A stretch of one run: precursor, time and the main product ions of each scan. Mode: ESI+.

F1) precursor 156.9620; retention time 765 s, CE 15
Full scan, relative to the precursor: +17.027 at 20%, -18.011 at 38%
peak_mz	norm. int.
103.8663	3909
106.0395	2793
109.9293	1564
110.0731	10000
116.0631	2010
117.9718	2122
123.9526	2345
128.0618	1675

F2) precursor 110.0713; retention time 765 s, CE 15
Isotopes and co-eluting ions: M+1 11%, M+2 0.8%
peak_mz	norm. int.
109.0553	10000

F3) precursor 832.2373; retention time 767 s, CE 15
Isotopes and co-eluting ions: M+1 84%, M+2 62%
peak_mz	norm. int.
147.0654	957
149.0453	958
192.9498	334
207.0311	1024
208.0317	401
221.0832	6006
222.0797	433
222.0859	1157
225.0394	347
266.9971	3496
267.9953	348
269.0001	482
281.0510	6426
282.0533	850
283.0484	953
326.9666	655
327.9601	484
328.9654	325
341.0157	3210
342.0200	592
343.0092	399
343.0193	625
355.0684	10000
356.0605	565
356.0708	2155
357.0669	1405
400.9793	363
400.9901	403
401.9804	378
415.0384	1238
416.0362	320
429.0898	766
489.0552	362
504.1010	450
618.2264	325
832.2404	1055

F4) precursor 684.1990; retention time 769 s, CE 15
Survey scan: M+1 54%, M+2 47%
peak_mz	norm. int.
147.0665	3113
148.0664	488
149.0437	476
207.0332	2986
208.0358	443
221.0839	4707
222.0868	801
223.0820	434
250.9645	414
266.9981	3997
268.0009	1719
281.0502	2404
281.0582	669
283.0481	827
324.9850	1718
325.9830	496
326.9685	447
341.0161	10000
342.0179	3281
343.0149	1949
344.0179	528
355.0677	2834
355.0788	439
356.0701	1407
357.0699	936
359.0268	652
400.9857	873
402.9833	591
429.0878	6162
430.0899	1484
430.0973	504
431.0866	800
431.0972	632
490.0417	436
676.4706	436
684.1957	413

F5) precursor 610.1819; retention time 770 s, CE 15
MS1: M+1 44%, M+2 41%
peak_mz	norm. int.
107.9928	542
147.0664	733
147.0754	630
151.0243	718
153.0655	777
159.0259	586
185.0382	1804
207.0264	789
209.0087	630
221.0873	3154
223.0805	748
231.0445	2639
265.2708	469
266.9980	5552
267.9987	2206
268.0046	837
269.0007	718
273.1656	528
281.0490	2184
282.0525	484
355.0685	10000
355.9489	704
356.0689	2345
357.0701	1738
384.9530	484
400.9612	572
400.9784	1594
400.9902	1071
402.9777	837
477.7898	880
484.1155	586
531.3466	484
535.1862	469
567.3709	557
583.2628	572
592.7893	572

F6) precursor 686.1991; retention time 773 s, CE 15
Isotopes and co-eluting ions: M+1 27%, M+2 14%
peak_mz	norm. int.
147.0640	3818
149.0459	1185
159.1671	1455
195.1151	1226
207.0341	1672
221.0837	4741
223.0735	1033
223.0794	3013
223.0895	1102
225.0439	1042
266.9979	4587
281.0476	3945
282.0478	1271
324.9876	1870
340.6849	1164
341.0162	10000
341.0239	3179
342.0178	5942
343.0139	8184
343.0287	1028
344.0135	2661
355.0694	2769
357.0634	2786
361.0310	1497
362.8177	1102
387.8049	1060
401.9846	3640
402.9834	1164
429.0862	4475
430.0874	5674
431.0740	1196
431.0884	6641
432.0939	1135
462.1345	1414
527.7422	1081
598.7059	1060

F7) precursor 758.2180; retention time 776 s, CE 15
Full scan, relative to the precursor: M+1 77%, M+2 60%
peak_mz	norm. int.
147.0652	2494
149.0451	624
207.0315	2294
221.0851	2717
222.0854	637
223.0584	222
265.0161	258
266.9967	677
267.0038	334
268.0012	256
281.0497	10000
282.0504	2056
283.0488	1287
299.0602	343
324.9821	469
326.9630	1919
328.9604	320
341.0173	3457
342.0186	1312
343.0130	483
355.0689	1438
356.0708	836
357.0669	626
400.9798	591
415.0360	1740
416.0403	241
418.0314	267
429.0871	1475
430.0831	267
431.0834	463
431.0948	217
503.1082	1025
505.1023	270
616.8520	289
758.2087	822
758.2264	757

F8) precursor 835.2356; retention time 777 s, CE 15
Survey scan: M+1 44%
peak_mz	norm. int.
138.0534	1768
143.1160	1768
147.0658	3572
209.0288	2145
221.0844	7539
222.0869	3877
223.0809	4143
266.9971	5649
268.9934	1659
281.0450	2847
281.0530	4856
282.0466	6431
283.0480	6816
283.0551	1467
284.0485	1913
326.9627	1508
342.0240	2961
343.0115	1449
355.0699	10000
356.0656	4028
356.0751	4258
357.0611	3086
357.0733	5518
400.9803	1385
401.9835	1305
402.9846	2435
416.0326	2224
443.0754	2463
450.2708	1421
723.3361	1710
741.8528	1594
771.1501	2610
796.9065	2406
805.8962	1421
831.7679	1421
835.2356	1368

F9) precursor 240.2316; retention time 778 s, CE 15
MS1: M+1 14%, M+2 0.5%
peak_mz	norm. int.
107.0835	3408
118.1359	5371
123.9582	3181
127.0600	3408
130.0699	3181
131.0618	7729
138.9530	4092
156.1008	4092
169.1017	4092
171.0641	7046
176.0711	6816
177.0040	5000
180.9952	5000
182.0678	5000
184.1779	6104
185.0826	6138
192.9788	9546
193.1045	4546
198.8762	5000
200.7601	3635
223.0308	7500
223.1825	3181
240.2284	10000

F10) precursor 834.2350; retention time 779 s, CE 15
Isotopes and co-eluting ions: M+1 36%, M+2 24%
peak_mz	norm. int.
103.8732	1172
147.0681	1578
149.0428	2195
207.0337	2993
221.0850	5532
222.0824	1588
222.0876	2191
266.9985	3608
267.9990	1707
268.9934	1207
281.0508	9053
282.0494	6567
283.0443	3152
283.0514	1493
295.1012	1185
327.9615	1517
327.9705	997
328.9654	987
341.0145	1128
341.0206	999
342.0163	1486
355.0692	10000
356.0681	3269
356.0796	1649
357.0673	5430
358.0668	1111
401.9910	1149
415.0316	1378
415.0379	1074
429.0883	1339
431.0871	1333
439.3541	948
579.9806	1212
645.5954	1000
646.8229	940
834.2369	1698

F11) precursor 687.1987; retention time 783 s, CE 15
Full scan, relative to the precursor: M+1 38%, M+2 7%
peak_mz	norm. int.
147.0622	5244
149.0599	3538
207.0299	6714
207.0343	3459
221.0824	4106
222.0877	3789
223.0842	5435
225.0395	2778
226.0386	2661
227.2011	2527
253.9681	4863
266.1596	2842
266.9983	3762
268.0063	5908
268.9940	2717
270.9723	2842
341.0154	7393
342.0196	5874
343.0164	8008
345.0054	3381
355.0665	2150
355.0856	2211
356.0684	5103
357.0593	2949
357.0703	10000
361.0228	2717
382.2813	2211
396.1571	4233
415.0396	2717
430.0851	3723
431.0878	8970
432.0875	4106
441.2155	3032
537.7325	2147
547.4758	4294
628.2223	2905

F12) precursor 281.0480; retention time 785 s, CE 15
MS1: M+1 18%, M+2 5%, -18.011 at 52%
peak_mz	norm. int.
110.0700	2101
118.0554	846
121.0902	638
130.0625	665
149.0726	638
150.0536	637
151.1092	692
151.8985	1091
160.9036	607
163.1234	664
168.1402	931
180.0813	1462
180.9017	1117
180.9125	718
181.9125	1304
192.9843	612
197.1327	692
198.9175	10000
199.9191	2542
199.9238	839
200.9196	1219
200.9264	576
205.0181	585
207.0309	558
218.9180	558
222.9363	1117
223.9392	851
235.1535	609
238.0850	931
238.9863	851
241.9245	638
242.9226	931
248.9838	1277
250.9706	1144
267.0007	931
268.9863	718

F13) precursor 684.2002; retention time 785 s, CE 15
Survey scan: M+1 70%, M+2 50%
peak_mz	norm. int.
147.0656	1726
149.0446	1958
207.0320	4248
208.0334	1011
209.0317	427
221.0842	6719
222.0847	885
223.0810	743
224.0674	440
266.9985	3391
267.9954	756
268.0018	992
281.0529	2286
282.0503	757
324.9879	1512
341.0159	10000
342.0201	3369
343.0117	1200
343.0224	978
344.0180	695
355.0682	5186
356.0670	2257
356.0760	385
359.0365	1447
400.9832	929
401.9843	720
429.0908	4177
430.0824	1531
430.0931	1636
431.0830	627
432.0856	640
456.3463	392
608.8776	447
620.5753	433
665.2624	468
684.1927	666

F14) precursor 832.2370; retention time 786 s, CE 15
peak_mz	norm. int.
147.0668	1819
149.0448	1411
207.0294	498
207.0341	1509
221.0842	5586
222.0834	1421
223.0827	806
265.0206	590
266.9971	3491
267.9949	540
269.9808	441
281.0505	10000
282.0522	3044
283.0470	2175
295.1053	710
299.0643	538
326.9638	720
327.9692	449
341.0148	2639
341.0245	898
342.0187	1555
343.0079	557
344.0181	404
355.0700	9814
356.0710	4834
357.0643	1554
357.0699	1007
400.9764	837
400.9892	487
415.0259	559
415.0379	1455
429.0927	955
431.0832	943
503.1136	423
504.0995	1287
832.2343	2407

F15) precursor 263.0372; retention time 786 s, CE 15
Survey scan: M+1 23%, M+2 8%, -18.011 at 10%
peak_mz	norm. int.
105.0713	4131
109.0681	2700
136.0752	3813
140.9420	7944
148.0225	3018
148.0429	6514
148.0751	2859
149.1288	5063
150.0554	3337
158.9550	7783
160.9507	3496
164.0975	5083
166.9277	3545
166.9565	3230
166.9642	4236
176.0886	4448
176.9563	3972
177.0993	3813
178.1217	3176
179.0042	6514
180.0962	3813
184.9145	3018
184.9305	7627
184.9656	10000
184.9705	2766
190.1399	4290
191.1265	6992
201.1437	3655
203.0793	4907
204.1284	3018
210.0555	2859
217.1528	4131
219.1575	3337
219.1749	4131
235.1299	4131
249.1571	3176

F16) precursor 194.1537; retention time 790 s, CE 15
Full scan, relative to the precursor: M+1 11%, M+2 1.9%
peak_mz	norm. int.
104.9470	240
106.9632	676
107.0492	360
110.0936	225
119.0595	285
120.0824	210
135.0086	555
135.1809	586
136.1133	418
137.0865	225
138.1110	300
138.9511	10000
148.0470	315
149.1180	240
153.0049	360
156.9610	3281
164.0405	405
164.1081	1036
165.1127	345
166.1605	421
167.0747	285
174.9732	735
176.0930	210
178.1249	345
179.1053	465

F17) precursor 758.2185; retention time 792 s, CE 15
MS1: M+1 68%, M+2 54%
peak_mz	norm. int.
147.0664	2145
148.0664	256
149.0450	618
207.0307	1429
221.0837	1907
222.0839	478
265.0221	454
266.9998	739
267.9958	221
281.0511	10000
282.0457	734
282.0521	1073
283.0495	714
324.9839	334
326.9644	915
327.9678	457
341.0118	1099
341.0187	2661
342.0183	689
343.0141	612
355.0687	1694
356.0722	415
400.9810	206
415.0369	903
416.0395	290
429.0881	1362
430.0822	398
430.0936	300
480.9785	214
503.1008	702
503.1100	313
504.1027	418
505.1081	492
563.0698	274
617.9388	248
758.2255	822

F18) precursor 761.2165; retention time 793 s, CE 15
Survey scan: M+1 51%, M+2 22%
peak_mz	norm. int.
147.0652	3296
207.0339	1729
209.0281	1580
209.0332	1081
221.0840	1543
222.0872	898
223.0795	2517
266.0125	814
267.9976	1254
268.9990	1034
281.0515	10000
282.0536	2401
283.0475	5532
284.0460	2051
295.1070	831
326.9640	1581
327.9589	847
328.9573	2220
329.1398	1322
341.0204	1307
342.0120	1663
342.0197	2135
342.0257	916
343.0168	3848
344.0142	972
356.0744	881
357.0753	905
358.0632	1543
415.0353	1949
431.0843	1458
504.0959	1136
505.1013	1610
536.9244	831
606.7878	1475
629.6409	847
761.2169	5122

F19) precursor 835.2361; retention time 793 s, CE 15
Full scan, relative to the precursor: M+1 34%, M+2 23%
peak_mz	norm. int.
148.0664	2693
148.0708	1373
207.0312	4380
212.1833	1223
221.0854	6196
222.0845	2302
223.0818	7422
266.9979	2047
267.9991	2246
268.9962	2861
269.0044	1383
281.0459	5181
281.0541	7246
282.0459	1266
282.0562	4028
283.0483	3953
284.0488	2927
299.0606	1677
328.9650	2251
341.0154	1962
349.1051	2644
355.0673	4902
355.0736	3770
356.0688	10000
356.0760	2272
357.0675	7837
358.0708	2302
359.0640	1279
432.0994	1337
462.9537	1307
504.1026	2161
505.0994	1237
620.8112	1251
724.3030	1592
802.9462	1649
835.2381	1450

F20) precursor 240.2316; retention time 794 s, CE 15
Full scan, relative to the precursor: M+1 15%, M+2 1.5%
peak_mz	norm. int.
103.0580	2489
107.0795	876
122.1038	737
124.9556	968
125.0715	1748
137.1046	876
138.9875	692
149.0805	1106
150.1079	1152
155.0847	1014
156.9620	2120
158.9606	1106
163.9870	1198
166.8796	10000
179.0558	876
198.9170	1481
211.0846	737
225.2264	1106

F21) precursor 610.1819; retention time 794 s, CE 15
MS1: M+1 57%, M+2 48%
peak_mz	norm. int.
131.0448	806
147.0657	3345
149.0485	2585
151.0511	1115
207.0382	806
221.0837	7612
231.0409	1447
248.9865	759
262.1596	830
265.0174	1210
266.9988	10000
268.0007	2482
268.9943	888
281.0484	4556
282.0505	1511
282.0576	778
299.0605	1138
312.1902	1328
326.9666	2277
327.1213	1351
342.0229	948
355.0706	6323
356.0671	2563
356.0741	4133
358.0712	1471
381.7404	854
384.9605	901
400.9832	1091
401.9784	1233
402.1252	972
449.1553	806
459.0325	972
474.2028	878
484.1229	1186
499.2362	1305
509.3547	759

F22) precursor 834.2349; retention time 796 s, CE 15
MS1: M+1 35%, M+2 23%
peak_mz	norm. int.
147.0675	1810
148.0670	1362
150.0441	1003
160.9395	900
207.0292	1437
207.0345	1996
208.0282	1106
221.0843	6108
222.0819	2852
223.0869	1538
251.1747	926
266.9946	1965
267.0007	3901
267.9995	2340
268.9943	2128
281.0532	7969
282.0533	2378
283.0496	1008
326.9647	1364
341.0177	2327
342.0176	2610
343.0122	2036
355.0695	10000
356.0712	5430
357.0681	7280
358.0637	1032
402.9778	848
415.0363	942
417.0307	823
429.0838	977
453.4218	990
503.1064	810
533.8249	887
614.9222	887
681.0113	848
834.2455	3408

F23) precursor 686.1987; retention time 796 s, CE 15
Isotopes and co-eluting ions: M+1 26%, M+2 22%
peak_mz	norm. int.
147.0652	3018
148.0658	1923
150.0423	1467
151.0835	1543
173.0912	1644
207.0349	5210
208.0329	5288
209.0288	1467
221.0836	6162
222.0830	1637
223.0876	1759
267.0000	5337
281.0508	2549
282.0478	2211
326.9813	1493
341.0144	6572
341.0208	4299
342.0137	5308
342.0290	1589
343.0155	10000
345.0129	1448
345.0198	1865
356.0630	4456
356.0762	2881
357.0661	3035
359.0296	1821
401.9777	2484
401.9857	2473
429.0927	2054
430.0883	2378
431.0856	7007
604.1948	1897
672.2299	1467
681.7559	1467
686.1945	3511
686.2070	3406

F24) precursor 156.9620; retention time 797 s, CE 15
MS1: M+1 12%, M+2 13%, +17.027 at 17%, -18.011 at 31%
peak_mz	norm. int.
110.0702	5112
111.0729	10000
111.0826	6221
120.9390	7109
138.9508	8442

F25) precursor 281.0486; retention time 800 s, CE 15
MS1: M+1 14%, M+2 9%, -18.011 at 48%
peak_mz	norm. int.
109.9532	1174
116.0042	901
119.0833	869
121.1514	2075
126.0361	765
133.0807	792
135.1002	1147
147.9406	1311
156.1326	1119
164.9623	1174
177.1605	792
180.0212	874
182.9225	1092
191.8554	1038
194.1617	878
198.9190	10000
208.2316	928
216.9262	1731
216.9330	836
229.0039	765
240.9681	1065
248.9888	928
249.1362	1147
250.1022	956
250.9661	2025
250.9753	2257
255.2679	901
257.1230	765
260.9335	765
262.3286	1065
264.7235	1092
265.0167	1038
266.9975	901
268.9933	901
269.2874	1501
277.0789	819

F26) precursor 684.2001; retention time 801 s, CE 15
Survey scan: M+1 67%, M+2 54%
peak_mz	norm. int.
147.0660	2388
148.0670	492
149.0455	1538
186.7893	396
207.0316	4143
208.0294	753
221.0840	3953
222.0846	427
225.0433	836
252.9663	409
266.9981	1904
268.0003	615
268.0084	524
281.0507	2515
282.0530	1022
324.9833	1429
324.9884	771
325.9793	701
341.0174	10000
342.0155	2634
343.0160	2581
355.0673	3459
356.0679	1538
357.0717	919
358.0682	721
359.0242	583
400.9839	835
402.9773	421
429.0842	2487
429.0959	1744
430.0891	2751
431.0822	1191
431.0948	568
486.1344	562
667.9534	466
684.1976	2878

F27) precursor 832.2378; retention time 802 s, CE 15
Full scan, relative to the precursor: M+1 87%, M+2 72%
peak_mz	norm. int.
147.0666	1571
148.0666	338
207.0292	338
207.0339	737
221.0844	4712
222.0843	643
225.0424	665
265.0246	558
266.9977	3152
267.9985	381
281.0509	7300
282.0493	1328
282.0562	809
283.0570	518
285.1187	322
299.0638	618
324.9884	530
326.9656	1050
341.0151	2113
342.0146	780
342.0226	410
355.0679	10000
356.0681	3892
357.0629	773
357.0707	856
366.9463	413
400.9845	1179
401.9786	327
415.0265	518
415.0344	1410
429.0826	787
429.0909	714
430.0960	460
503.1097	861
776.3658	348
832.2445	482

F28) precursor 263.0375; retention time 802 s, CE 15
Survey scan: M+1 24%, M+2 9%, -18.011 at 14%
peak_mz	norm. int.
106.0637	7319
108.0782	4634
112.0587	4634
132.0876	4146
144.0828	3660
144.0972	3660
148.1144	5122
154.0852	4333
155.0607	4634
158.0726	3660
158.0963	7554
158.9476	3660
160.1133	6831
161.1072	3901
162.0907	3416
164.1182	4634
173.1192	5122
175.9772	6587
176.9858	6099
183.0505	5122
184.9654	4634
194.1201	3901
197.0820	5610
204.1098	3901
204.1207	6099
206.0798	4634
215.1226	4878
216.1426	5122
217.1094	3660
228.0632	10000
230.0569	5122
235.0888	4634
248.9839	4634
249.1202	7803
249.1967	8535

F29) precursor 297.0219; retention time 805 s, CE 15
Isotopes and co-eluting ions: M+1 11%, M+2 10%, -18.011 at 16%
peak_mz	norm. int.
109.1018	5532
118.0624	3147
124.8933	6191
132.0816	3293
136.1148	3162
138.1169	3818
140.0679	3030
147.0567	3416
159.1694	5664
176.9868	7109
182.1105	3687
182.9215	6060
185.1045	3030
193.1135	2898
198.9162	9614
205.0194	3162
207.1544	3687
216.1486	3162
216.9244	4082
218.9327	3162
220.9581	3687
222.0949	3423
240.0919	2898
240.1091	3293
248.9853	6074
248.9909	5381
252.1948	3423
255.1380	6323
265.0217	10000
265.0291	3157
265.2356	3423
266.0159	4917
267.0167	3030
267.0331	5137
281.0508	6846
282.1493	3030

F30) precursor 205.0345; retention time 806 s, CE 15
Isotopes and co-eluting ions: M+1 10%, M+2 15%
peak_mz	norm. int.
121.0286	525
122.0590	626
124.0665	1111
124.1088	384
133.0903	384
133.1008	525
135.0773	463
136.9758	1455
137.0796	485
148.0764	707
150.0883	403
151.1263	481
162.0810	481
163.0985	1252
165.1131	1010
170.1425	384
171.0412	505
176.1033	816
176.1096	2423
176.1936	646
177.0681	525
177.1021	493
177.1108	992
177.1192	568
178.1226	4624
179.1264	535
179.1321	480
180.1747	566
180.9864	505
190.0912	545
191.0931	1030
192.1000	970
192.1382	10000
193.1389	876
193.1435	852
193.1633	384

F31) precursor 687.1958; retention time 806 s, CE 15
peak_mz	norm. int.
147.0685	2125
149.0620	1317
207.0331	2024
208.0340	1556
221.0833	4729
227.2260	1677
230.1332	1288
237.1179	1048
266.9949	1647
267.9906	1589
268.0006	2693
269.0004	1235
269.9969	1616
282.0536	1317
283.0461	1362
341.0171	10000
342.0180	3896
343.0154	7529
344.0126	1696
344.0222	1288
345.0122	2426
355.0728	2036
356.0729	1227
357.0666	2426
402.9776	1785
429.0917	1087
430.0842	2246
431.0883	4192
443.3194	1078
460.5020	1737
476.5818	1766
502.7343	1168
514.2946	1227
560.8684	1108
565.2053	1257
679.6078	1527

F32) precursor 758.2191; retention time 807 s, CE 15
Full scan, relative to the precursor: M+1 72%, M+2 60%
peak_mz	norm. int.
147.0644	2627
148.0663	735
149.0461	975
207.0325	3369
221.0844	3662
222.0880	415
223.0839	380
266.9990	1471
267.9977	615
281.0505	10000
282.0506	3137
283.0471	1171
324.9840	927
326.9662	1163
341.0169	5713
342.0136	2124
342.0211	1541
343.0128	1587
344.0208	340
354.8712	469
355.0692	1649
356.0670	359
357.0679	490
415.0344	2020
416.0358	620
417.0307	437
417.0396	375
429.0878	1909
430.0868	690
431.0930	442
503.0937	483
503.1057	1171
504.1050	654
505.1085	621
666.6342	356
758.2161	1272

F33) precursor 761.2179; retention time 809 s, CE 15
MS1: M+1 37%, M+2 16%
peak_mz	norm. int.
147.0673	4199
149.0449	2365
207.0322	2419
207.0380	1683
209.0294	1022
221.0867	2986
223.0840	1305
225.0406	983
267.0007	3027
268.9951	1769
281.0500	10000
282.0510	3384
283.0503	3826
284.0470	1591
297.0991	1444
326.9690	1109
328.9630	1403
341.0171	4097
341.0249	1146
342.0192	3826
343.0058	1078
343.0136	1481
344.0098	1423
345.0169	1070
355.0719	1681
356.0714	2372
417.0280	1039
417.0369	1232
418.0272	1046
429.0836	1486
430.0845	1235
431.0839	1737
433.0799	1298
505.1144	1047
506.1161	1465
745.8284	1005

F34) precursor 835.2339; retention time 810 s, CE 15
peak_mz	norm. int.
147.0658	2458
149.0456	1866
185.1234	1514
207.0319	1796
209.0331	2289
221.0819	9541
222.0876	3064
223.0804	2183
225.0427	2500
240.0998	1584
266.9983	4504
267.0035	1742
267.9990	2725
268.9968	6338
281.0509	10000
282.0477	1659
282.0569	2617
283.0434	4924
283.0534	2355
284.0468	2747
299.0589	1549
326.9636	2605
327.9707	2148
344.0197	2781
355.0636	4604
355.0718	5327
356.0687	7817
357.0667	9536
358.0696	3081
415.0305	2289
416.0384	1620
417.0272	2534
431.0782	1760
505.1105	1514
598.7526	2922
835.2455	3306

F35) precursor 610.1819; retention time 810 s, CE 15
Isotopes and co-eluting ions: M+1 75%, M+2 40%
peak_mz	norm. int.
110.0976	1023
147.0689	4004
149.0433	1250
205.0554	1221
221.0835	4160
221.0895	903
222.0856	1221
237.2460	881
239.0947	1620
250.9662	1818
251.9655	1023
266.9979	7500
267.0518	1960
268.0013	2927
268.9827	1576
268.9983	1676
281.0513	9019
282.0475	1615
282.0573	1116
283.0552	1021
285.0109	1591
326.9658	1710
337.6675	1307
355.0678	9424
355.0773	4158
356.0698	10000
357.0681	3467
372.1047	909
384.9591	1023
400.9804	2529
422.2538	1392
429.3006	1051
456.7119	1193
500.2583	938
510.9811	1051
610.1836	2296

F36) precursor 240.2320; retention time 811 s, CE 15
peak_mz	norm. int.
101.0088	3517
105.9476	2778
108.0784	2778
112.0486	4073
115.0002	6110
124.9565	3517
127.0591	3331
138.9480	2511
138.9526	5263
149.1287	2778
151.1022	3517
154.0880	5738
156.9609	8074
156.9660	4763
162.9887	3517
165.0916	3694
166.9276	3886
180.9426	10000
181.9779	4445
187.1283	6849
192.9375	4814
192.9790	3886
205.0367	3652
211.9810	2591
212.9734	2962
225.9577	2778
240.2294	2591

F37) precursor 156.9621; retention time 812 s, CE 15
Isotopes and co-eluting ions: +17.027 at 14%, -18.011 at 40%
peak_mz	norm. int.
103.9491	3896
104.9458	2913
110.0702	2832
110.9924	7085
111.9754	2656
113.0204	2656
114.0926	3508
124.9005	8145
128.0626	5137
138.9465	2832
138.9530	10000
144.1275	6021
150.8309	3896
153.8968	7793

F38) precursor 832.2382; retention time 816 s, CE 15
peak_mz	norm. int.
147.0655	2507
149.0467	1177
207.0313	2408
221.0845	3850
222.0822	529
222.0875	1012
223.0821	431
266.9993	3767
267.9940	620
268.9828	517
268.9982	478
281.0494	7046
282.0450	806
282.0518	1489
283.0446	511
283.0507	997
326.9669	938
327.9633	754
341.0149	1571
341.0244	1025
342.0174	766
355.0688	10000
356.0661	3293
356.0785	773
357.0649	2018
400.9810	993
415.0316	563
415.0384	489
429.0844	973
485.4594	441
503.1072	1042
607.9556	521
763.0026	460
795.8051	662
812.4241	423
832.2458	692

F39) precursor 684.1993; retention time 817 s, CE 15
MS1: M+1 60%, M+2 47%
peak_mz	norm. int.
127.0390	1089
145.0489	1273
147.0661	1996
148.0650	449
149.0440	730
207.0294	1852
207.0343	1149
209.0272	517
221.0825	2983
222.0816	651
223.0863	465
250.9680	412
266.9991	2756
267.9976	418
281.0516	3430
283.0486	439
298.6870	668
324.9866	1592
341.0174	10000
342.0173	4336
342.3390	437
343.0101	783
343.0173	665
355.0706	2759
356.0666	1167
357.0594	418
357.0681	1004
359.0292	1066
401.9848	1084
429.0878	5303
430.0734	581
430.0869	1042
431.0733	457
431.0833	1416
442.1010	393
684.1985	2142

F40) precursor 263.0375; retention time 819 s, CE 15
peak_mz	norm. int.
106.0660	4199
120.9847	3000
133.0180	3799
140.9407	5200
149.0678	3000
150.0885	4788
151.0942	4800
162.0645	5000
162.1234	6079
162.1303	5171
165.1015	3601
178.1188	4399
179.9640	4600
191.0586	3201
196.9780	10000
206.1387	3000
218.1910	7402
220.0995	3799
226.2049	6001
235.1803	5000
237.1382	3201
240.9463	4199
246.1435	3201
246.1832	6401
250.1446	4199
253.2097	4382

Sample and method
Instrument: Waters SYNAPT G2-S
